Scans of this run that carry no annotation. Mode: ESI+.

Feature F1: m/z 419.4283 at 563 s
strong [> 10 %]: 268.0900, 269.1429, 184.0645, 267.0548, 375.2015, 211.0582, 270.1042, 197.0339
weak [≤ 10 %]: 376.1371, 198.0696, 271.1946, 401.1771, 211.9570, 184.9660, 373.1478

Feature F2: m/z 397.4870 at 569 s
strong [> 10 %]: 379.1658, 333.1992, 361.1799, 380.2341, 334.1866, 247.1343, 351.1303, 135.0986, 245.1351, 337.1439, 249.2070
weak [≤ 10 %]: 381.1548, 352.0681, 293.1194, 362.2255, 350.1441, 363.1641, 248.1001, 319.2379, 339.0485, 332.2806, 343.1519, 257.1047, 378.2997, 378.0223, 223.1805, 201.0449, 275.1638, 338.2113, 229.1844, 243.0497, 225.1141, 317.0873, 369.3810, 299.9908, 255.1771

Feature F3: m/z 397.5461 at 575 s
strong [> 10 %]: 379.1560, 333.2349, 361.1766, 351.1606, 380.1593, 378.1570, 245.1058, 353.2071, 135.0898, 334.1537
weak [≤ 10 %]: 293.1615, 247.0838, 337.2065, 362.1732, 352.2155, 339.1441, 285.1580, 332.8923, 257.1434, 291.1710, 243.0991, 321.1133, 350.1857, 241.1381, 315.2268, 227.1588, 319.2120, 211.1941, 275.0651, 249.1104, 248.0823, 303.1909, 360.1739, 298.2265, 244.1470, 331.8951

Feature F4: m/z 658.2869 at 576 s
strong [> 10 %]: 379.1536, 640.4037, 413.9822, 638.3706, 641.3605, 639.2775, 415.1197, 275.1352, 600.2153, 361.1625, 377.1997, 620.2732, 615.1806, 621.2696, 380.2093, 599.2220, 277.1377, 623.2031, 439.1373, 333.1749, 642.3442, 414.2182, 293.2320, 223.0483, 286.0340, 601.1830, 331.1348, 355.1896, 281.1155, 622.2442, 414.7824, 423.2391, 335.0675, 343.1497, 476.0900, 315.2313

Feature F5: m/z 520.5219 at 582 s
strong [> 10 %]: 502.2754, 184.0294, 503.3124
weak [≤ 10 %]: 185.0223, 504.1940

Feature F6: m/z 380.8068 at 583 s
strong [> 10 %]: 361.1829, 363.1963, 293.1613, 229.1617, 242.1790, 335.2032, 319.1575, 321.1833, 275.1018, 267.1263, 225.1375, 227.1363, 223.1501, 317.1829, 277.2003, 279.1819, 239.1157, 159.0770, 243.1693, 265.1274, 333.2154, 345.2007, 337.2290, 157.1097, 201.1035, 211.1145, 305.1570, 362.2595, 364.1756, 241.1365, 199.1174, 291.1554, 247.1084, 303.1777, 336.1965, 213.1293

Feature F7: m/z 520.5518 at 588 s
strong [> 10 %]: 502.3001, 184.0333, 503.2819
weak [≤ 10 %]: 504.2684, 185.0584

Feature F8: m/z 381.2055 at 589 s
strong [> 10 %]: 229.1404, 363.2332, 361.1918, 293.1260, 242.1230, 321.1974, 335.2012, 225.1073, 159.1182, 317.1516, 319.1934, 239.1520, 277.1679, 267.1389, 275.0715, 291.1989, 227.1560, 279.2330, 211.0619, 362.1701, 345.2133, 303.2401, 264.2454, 294.0898, 281.1411, 247.1206, 161.1582, 305.1593, 201.1240, 195.1349, 243.1318, 265.1490, 197.0447, 169.0598, 171.1423, 287.1614

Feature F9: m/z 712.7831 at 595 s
strong [> 10 %]: 694.4325, 695.4205, 696.3881, 316.2344
weak [≤ 10 %]: 602.3289

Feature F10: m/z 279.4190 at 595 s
strong [> 10 %]: 243.1609, 261.1920, 167.0929, 219.2081, 163.1091, 121.1374, 149.0726, 209.1075, 135.1008, 177.1548, 161.0775, 195.0821, 173.1049, 165.1328, 244.2075, 109.1360, 153.1195, 187.0926, 179.1644
weak [≤ 10 %]: 137.0879, 131.1145, 145.0941, 262.1829, 147.1295, 181.1188, 159.0939, 107.0949, 151.1517, 133.1412, 119.0800, 191.0824, 123.1000, 205.1380, 220.1191, 223.1042, 233.1976

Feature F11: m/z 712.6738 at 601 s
strong [> 10 %]: 694.4306, 695.4030, 542.3966, 692.4685, 696.4764, 693.4693, 454.2451
weak [≤ 10 %]: 286.1526, 543.3875, 602.3624, 456.1285, 246.1570, 304.1659, 287.1471, 676.4324, 332.2543, 661.4993, 438.2411, 455.2386, 303.1757

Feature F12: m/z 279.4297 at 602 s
strong [> 10 %]: 261.1647, 243.2164, 163.1378, 259.1460, 149.1363, 219.1729, 121.1357, 135.1298, 241.1659, 161.0936, 167.0648, 123.1567, 153.0710, 195.0436, 244.1207, 137.1159, 173.0522, 175.1277, 231.1196, 221.0902, 177.1131, 159.1243, 262.0999, 165.0278, 223.1409, 133.1582, 181.0494, 209.0961, 131.0552, 242.2598, 151.1323, 147.0630, 258.9187, 179.0759, 119.1169, 171.1013

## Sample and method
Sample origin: Fungi
Mass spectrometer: amaZon X
Study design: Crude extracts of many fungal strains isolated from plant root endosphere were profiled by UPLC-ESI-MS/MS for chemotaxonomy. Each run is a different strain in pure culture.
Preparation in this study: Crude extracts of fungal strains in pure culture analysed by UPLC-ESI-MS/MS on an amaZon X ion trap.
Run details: material: crude extract of pure fungal culture; setting: root endosphere isolate; method: UPLC-ESI-MS/MS, amaZon X
Data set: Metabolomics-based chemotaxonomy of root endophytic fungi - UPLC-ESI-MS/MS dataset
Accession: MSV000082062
